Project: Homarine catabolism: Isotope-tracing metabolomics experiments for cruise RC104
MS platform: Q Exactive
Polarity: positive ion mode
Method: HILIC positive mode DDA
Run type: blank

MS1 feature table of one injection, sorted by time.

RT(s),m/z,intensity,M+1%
818,150.0266,8.2e3,-
818,97.0845,7.5e3,-
818,179.0636,7.0e3,-
819,157.9793,3.1e4,-
819,140.0817,9.0e3,-
819,123.0550,8.8e3,-
819,228.0187,8.4e3,-
820,229.9497,1.3e4,-
820,200.0446,6.9e3,-
820,518.8913,6.7e3,-
821,273.2533,1.3e4,-
821,241.0224,1.0e4,-
821,181.9942,9.7e3,-
821,186.1851,8.9e3,-
821,289.0000,8.1e3,-
821,65.0267,7.9e3,-
821,169.0470,7.1e3,-
821,495.8827,7.0e3,-
821,82.0531,6.0e3,-
823,184.0749,1.1e4,-
823,130.1339,6.6e3,-
823,165.0303,6.0e3,-
823,331.0102,5.7e3,-
824,94.5440,2.8e4,-
824,182.0339,1.8e4,-
824,186.9608,1.1e4,-
824,158.1539,9.2e3,-
824,96.0448,8.5e3,-
824,142.0036,8.3e3,-
824,141.1133,6.4e3,-
826,89.0795,1.4e4,-
826,142.1226,9.9e3,-
826,226.0340,8.6e3,-
826,141.0220,6.6e3,-
826,669.8652,5.9e3,-
827,280.1156,9.9e3,-
827,209.0519,7.0e3,-
827,253.9610,6.2e3,-
827,175.1227,6.1e3,-
828,304.9366,1.1e4,-
828,268.9769,7.5e3,-
828,480.9392,7.3e3,-
828,252.1439,6.8e3,-
828,345.9154,6.5e3,-
830,142.0479,1.5e4,-
830,123.0658,1.1e4,-
830,353.9805,1.1e4,-
830,642.8870,9.5e3,-
830,145.0276,7.6e3,-
830,179.1623,6.8e3,-
830,88.1125,6.3e3,-
831,290.2686,1.0e4,-
831,62.9824,9.9e3,-
831,315.0036,9.6e3,-
831,196.9752,9.5e3,-
831,187.1262,9.4e3,-
831,122.9689,8.3e3,-
831,95.0860,6.9e3,-
831,197.1283,6.6e3,-
831,117.1389,6.0e3,-
833,170.0268,1.0e4,-
833,144.0309,7.6e3,-
833,184.1807,7.6e3,-
833,145.9853,7.3e3,-
833,308.9568,6.7e3,-
834,247.9602,2.7e4,-
834,136.9708,1.7e4,-
834,261.1431,1.1e4,-
834,178.1225,9.2e3,-
834,153.0505,8.5e3,-
834,191.9570,8.4e3,-
834,188.9233,8.3e3,-
836,295.9778,1.1e4,-
836,128.9535,1.0e4,-
836,500.9476,9.9e3,-
836,103.0869,8.7e3,-
836,181.1626,8.4e3,-
836,199.1692,6.6e3,-
837,238.9879,3.3e4,-
837,165.1465,9.9e3,-
837,382.9579,9.7e3,-
837,162.9289,7.5e3,-
837,197.9948,6.3e3,-
838,140.0148,2.3e4,-
838,497.9181,2.0e4,-
838,198.0116,1.5e4,-
838,315.9988,1.1e4,-
838,329.9639,1.1e4,-
838,210.0582,1.0e4,-
838,123.1122,8.6e3,-
838,168.0253,7.7e3,-
838,104.0372,7.4e3,-
840,123.3942,1.4e4,-
840,74.0329,1.0e4,-
840,242.9956,9.0e3,-
840,99.9709,8.8e3,-
840,164.6120,8.6e3,-
840,143.0035,8.5e3,-
840,117.1024,6.3e3,-
840,468.9045,6.3e3,-
841,120.9724,2.7e4,-
841,141.0138,2.0e4,-
841,212.9382,1.3e4,-
841,434.9292,1.1e4,-
841,182.0278,6.9e3,-
841,104.0495,5.9e3,-
841,336.3255,5.6e3,-
843,223.0207,1.5e4,-
843,346.9496,1.5e4,-
843,354.9773,1.1e4,-
843,220.9193,9.4e3,-
843,374.9618,9.1e3,-
843,256.9754,8.7e3,-
843,88.0888,7.8e3,-
843,199.0124,7.3e3,-
843,140.0167,6.5e3,-
843,327.9436,5.8e3,-
844,124.0038,3.3e4,-
844,131.1179,2.3e4,-
844,74.5311,1.3e4,-
844,255.9621,1.1e4,-
844,452.9272,1.1e4,-
844,105.0742,9.7e3,-
844,114.1046,8.9e3,-
844,175.1228,8.3e3,-
845,240.9854,1.3e4,-
845,134.0964,7.9e3,-
845,141.0222,7.2e3,-
847,130.9328,2.3e4,-
847,167.0430,1.5e4,-
847,186.0359,1.3e4,-
847,133.0972,1.3e4,-
847,525.8928,1.2e4,-
847,132.9659,8.8e3,-
847,312.0159,8.5e3,-
847,142.0037,8.3e3,-
847,330.9750,8.0e3,-
847,495.8824,7.6e3,-
848,340.2672,1.7e4,-
848,123.0655,1.1e4,-
848,123.0151,9.6e3,-
848,197.9718,9.6e3,-
848,165.0508,8.3e3,-
848,88.1126,7.1e3,-
848,283.9538,7.0e3,-
848,747.8300,6.8e3,-
850,212.9858,2.8e4,-
850,412.9471,2.1e4,-
850,99.9877,1.4e4,-
850,384.4024,9.6e3,-
850,315.0035,8.7e3,-
850,603.8937,8.1e3,-
850,324.9676,8.1e3,-
851,253.9646,2.9e4,-
851,182.0338,2.2e4,-
852,114.9555,1.9e4,-
852,144.0309,7.1e3,-
852,98.9846,6.5e3,-
852,99.0921,6.4e3,-
854,96.9577,2.2e4,-
854,137.9802,1.2e4,-
854,236.9531,1.2e4,-
854,143.0664,7.8e3,-
854,216.0053,5.7e3,-
855,273.1264,1.1e4,-
855,95.0859,6.9e3,-
857,145.9342,1.4e4,-
857,261.9459,8.8e3,-
857,101.0280,8.5e3,-
857,104.0372,7.9e3,-
857,113.0711,7.9e3,-
857,162.9289,7.6e3,-
857,208.1695,6.5e3,-
857,99.9710,6.4e3,-
857,140.0817,6.0e3,-
857,73.0784,5.9e3,-
858,183.0782,1.0e4,-
858,206.9338,8.7e3,-
858,225.9840,8.3e3,-
858,353.9805,8.1e3,-
858,209.0519,7.8e3,-
858,268.9770,6.6e3,-
858,649.8812,6.3e3,-
858,127.0171,5.7e3,-
858,140.0167,5.6e3,-
860,219.9892,1.8e4,-
860,254.9654,8.3e3,-
860,365.9942,6.6e3,-
860,536.1648,6.2e3,-
861,145.0276,8.7e3,-
861,89.0602,7.9e3,-
861,226.0341,6.2e3,-
862,112.0871,7.2e3,-
862,426.9479,6.4e3,-
862,141.1133,5.9e3,-
865,282.9693,2.7e4,-
865,285.0040,1.5e4,-
865,109.0763,7.4e3,-
866,322.9461,3.0e4,-
866,286.0008,1.6e4,-
